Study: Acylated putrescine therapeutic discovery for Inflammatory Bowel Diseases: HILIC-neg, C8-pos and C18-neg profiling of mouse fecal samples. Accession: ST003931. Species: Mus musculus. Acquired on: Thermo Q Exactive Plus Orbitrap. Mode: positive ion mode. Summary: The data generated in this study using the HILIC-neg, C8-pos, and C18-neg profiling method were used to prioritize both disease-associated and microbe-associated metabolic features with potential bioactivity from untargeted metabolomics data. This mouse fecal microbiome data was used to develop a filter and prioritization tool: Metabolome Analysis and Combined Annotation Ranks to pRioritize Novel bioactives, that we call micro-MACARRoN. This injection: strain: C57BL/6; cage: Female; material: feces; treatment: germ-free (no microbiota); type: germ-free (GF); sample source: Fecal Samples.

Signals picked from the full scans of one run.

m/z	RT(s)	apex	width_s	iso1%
224.190	688	2.8e5	4	16
918.701	688	1.2e6	7	43
879.743	688	8.2e5	3	67
785.735	688	2.7e5	5	-
904.733	689	1.1e6	6	-
938.794	689	8.4e5	4	-
937.795	689	5.7e5	4	-
695.690	689	4.4e5	4	67
897.891	689	3.2e5	4	-
963.693	689	3.2e5	3	65
952.830	689	2.5e5	3	82
721.706	690	2.6e5	3	51
860.768	692	4.6e5	5	55
363.253	692	3.5e5	276	-
379.336	692	3.1e5	4	-
676.602	692	5.1e5	4	-
867.683	692	4.1e5	4	53
687.604	693	1.3e6	3	55
664.602	693	5.8e5	4	44
889.725	693	4.7e5	3	53
369.351	693	3.3e5	4	26
238.067	693	3.0e5	6	11
669.558	693	2.8e5	3	35
808.738	693	2.4e5	7	-
237.075	693	7.0e5	5	-
449.153	693	2.5e5	5	-
408.308	693	1.0e6	5	30
360.323	693	5.4e5	5	25
306.276	693	4.0e5	5	18
250.178	693	3.1e5	4	-
801.693	694	8.4e5	3	59
946.785	694	3.5e5	3	83
786.746	694	2.9e5	4	80
834.753	695	8.7e5	4	57
894.700	696	1.1e6	6	41
575.503	696	3.9e5	4	51
928.831	696	2.9e5	4	-
855.744	696	9.2e5	2	42
914.792	696	6.8e5	5	60
945.710	696	3.1e5	4	-
